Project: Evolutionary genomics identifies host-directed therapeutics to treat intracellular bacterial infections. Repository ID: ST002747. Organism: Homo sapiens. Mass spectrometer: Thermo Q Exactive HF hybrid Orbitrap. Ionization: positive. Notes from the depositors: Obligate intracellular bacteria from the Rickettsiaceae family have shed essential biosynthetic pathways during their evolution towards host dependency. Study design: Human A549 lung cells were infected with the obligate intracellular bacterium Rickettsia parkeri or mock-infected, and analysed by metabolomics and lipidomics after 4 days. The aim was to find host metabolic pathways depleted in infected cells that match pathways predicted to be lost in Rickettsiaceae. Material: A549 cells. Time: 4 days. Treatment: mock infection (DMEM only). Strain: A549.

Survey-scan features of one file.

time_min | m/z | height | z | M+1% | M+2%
6.95 | 838.6302 | 5.4e6 | 1 | 54 | -
6.95 | 1572.2357 | 9.5e5 | - | - | -
6.95 | 1574.2418 | 9.0e5 | - | - | -
6.96 | 861.6835 | 1.7e6 | 1 | 50 | -
6.96 | 900.7176 | 2.8e6 | 1 | 62 | -
6.97 | 851.6730 | 3.6e6 | - | - | -
6.97 | 865.6492 | 3.5e6 | - | - | -
6.97 | 301.7945 | 2.0e6 | - | - | -
6.97 | 596.5980 | 1.5e6 | 1 | 52 | -
6.97 | 638.6077 | 1.1e6 | - | - | -
6.97 | 625.5176 | 8.6e5 | - | - | -
6.98 | 658.5775 | 1.0e6 | 1 | 43 | -
6.98 | 554.5235 | 1.0e6 | - | - | -
6.98 | 1144.0089 | 9.7e5 | 1 | 95 | -
6.99 | 820.6569 | 3.1e6 | 1 | 49 | -
6.99 | 620.5621 | 2.7e6 | 1 | 58 | -
6.99 | 575.5012 | 2.4e6 | 1 | 39 | -
6.99 | 944.7108 | 1.3e6 | 1 | 54 | -
6.99 | 620.5974 | 1.3e6 | 1 | 37 | -
6.99 | 570.5464 | 7.6e5 | - | - | -
6.99 | 591.4965 | 7.1e6 | 1 | 38 | 9
6.99 | 864.6457 | 5.6e6 | - | - | -
6.99 | 782.6511 | 4.0e6 | 1 | 58 | 16
6.99 | 651.5321 | 3.1e6 | 1 | 43 | -
6.99 | 788.6151 | 1.9e6 | 1 | 54 | -
6.99 | 732.5542 | 1.5e6 | - | - | -
6.99 | 1160.0018 | 1.3e6 | 1 | 54 | 24
6.99 | 607.4703 | 8.4e5 | 1 | 50 | -
6.99 | 927.7363 | 8.4e5 | - | - | -
7.00 | 629.5510 | 8.7e6 | 1 | 48 | 12
7.00 | 918.6953 | 7.9e6 | - | - | -
7.00 | 822.6397 | 2.1e6 | 1 | 56 | -
7.00 | 551.5031 | 1.9e6 | - | - | -
7.00 | 611.5408 | 1.8e6 | - | - | -
7.00 | 387.2896 | 1.6e6 | - | - | -
7.00 | 588.5481 | 1.1e6 | - | - | -
7.01 | 817.6829 | 8.8e6 | 1 | 69 | 26
7.01 | 393.2313 | 7.4e5 | - | - | -
7.01 | 1186.0189 | 2.9e6 | 1 | 70 | 35
7.01 | 926.7322 | 1.2e6 | - | - | -
7.01 | 1181.0633 | 8.4e5 | 1 | 77 | -
7.02 | 758.6035 | 7.3e6 | 1 | 38 | -
7.02 | 919.6991 | 4.6e6 | 1 | 30 | -
7.02 | 798.6012 | 3.3e6 | 1 | 41 | -
7.02 | 672.5919 | 3.2e6 | 1 | 55 | -
7.02 | 890.6609 | 2.6e6 | 1 | 62 | -
7.02 | 766.5810 | 1.1e6 | - | - | -
7.03 | 824.6164 | 4.2e6 | 1 | 48 | 12
7.03 | 681.4840 | 1.8e6 | - | - | -
7.03 | 768.5902 | 1.6e6 | - | - | -
7.04 | 1212.0349 | 8.3e6 | 1 | 87 | 36
7.04 | 633.4863 | 4.8e6 | 1 | 47 | 15
7.04 | 595.5300 | 3.0e6 | 1 | 52 | -
7.04 | 696.6502 | 2.1e6 | 1 | 59 | -
7.04 | 655.5661 | 1.3e6 | - | - | -
7.04 | 682.6354 | 1.1e6 | - | - | -
7.04 | 1122.7872 | 1.1e6 | 1 | 81 | -
7.05 | 313.2737 | 1.0e7 | 1 | 20 | 4
7.05 | 690.6033 | 4.5e6 | 1 | 53 | 13
7.05 | 1262.0507 | 3.3e6 | 1 | 100 | -
7.05 | 650.5722 | 3.3e6 | 1 | 41 | -
7.05 | 1207.0799 | 2.9e6 | 1 | 78 | 37
7.05 | 746.6665 | 2.2e6 | 1 | 39 | -
7.05 | 641.5849 | 1.8e6 | - | - | -
7.05 | 627.5361 | 1.2e6 | 1 | 48 | -
7.05 | 535.5087 | 1.1e6 | 1 | 42 | -
7.05 | 693.5439 | 1.1e6 | - | - | -
7.05 | 626.5727 | 8.4e5 | 1 | 48 | -
7.06 | 341.3051 | 9.9e6 | 1 | 23 | 3
7.06 | 645.5458 | 7.3e6 | 1 | 37 | 9
7.06 | 683.5020 | 4.3e6 | 1 | 50 | 20
7.06 | 848.6618 | 3.6e6 | 1 | 49 | -
7.06 | 361.2738 | 2.8e6 | 1 | 31 | -
7.06 | 311.2581 | 2.0e6 | 1 | 31 | -
7.06 | 898.6540 | 1.3e6 | - | - | -
7.06 | 269.2264 | 9.2e5 | - | - | -
7.06 | 745.5949 | 9.1e5 | - | - | -
7.06 | 1257.0949 | 9.0e5 | 1 | 105 | 66
7.06 | 655.5285 | 8.4e5 | - | - | -
7.06 | 732.6512 | 7.5e5 | 1 | 54 | -
7.06 | 688.5880 | 6.6e6 | 1 | 62 | -
7.06 | 748.5858 | 5.0e6 | 1 | 46 | 12
7.06 | 1233.0944 | 2.0e6 | 1 | 63 | 44
7.06 | 1182.7933 | 1.8e6 | 1 | 73 | 32
7.06 | 632.5987 | 1.1e6 | 1 | 35 | -
7.06 | 854.6943 | 1.1e6 | - | - | -
7.06 | 287.2369 | 9.4e5 | - | - | -
7.06 | 664.6265 | 8.1e5 | - | - | -
7.06 | 807.6103 | 7.4e5 | - | - | -
7.07 | 676.5881 | 3.7e6 | 1 | 45 | 13
7.07 | 664.4583 | 2.2e6 | - | - | -
7.07 | 1288.0660 | 1.6e6 | 1 | 90 | 39
7.07 | 1170.0249 | 1.5e6 | 1 | 99 | 42
7.07 | 367.3208 | 9.1e5 | - | - | -
7.08 | 808.6639 | 6.1e6 | 1 | 52 | -
7.08 | 552.5720 | 4.3e6 | 1 | 43 | 8
7.08 | 680.4811 | 3.8e6 | - | - | -
7.08 | 818.7117 | 2.9e6 | 1 | 17 | -
7.08 | 647.6160 | 8.7e5 | - | - | -
7.08 | 874.6714 | 8.4e5 | - | - | -
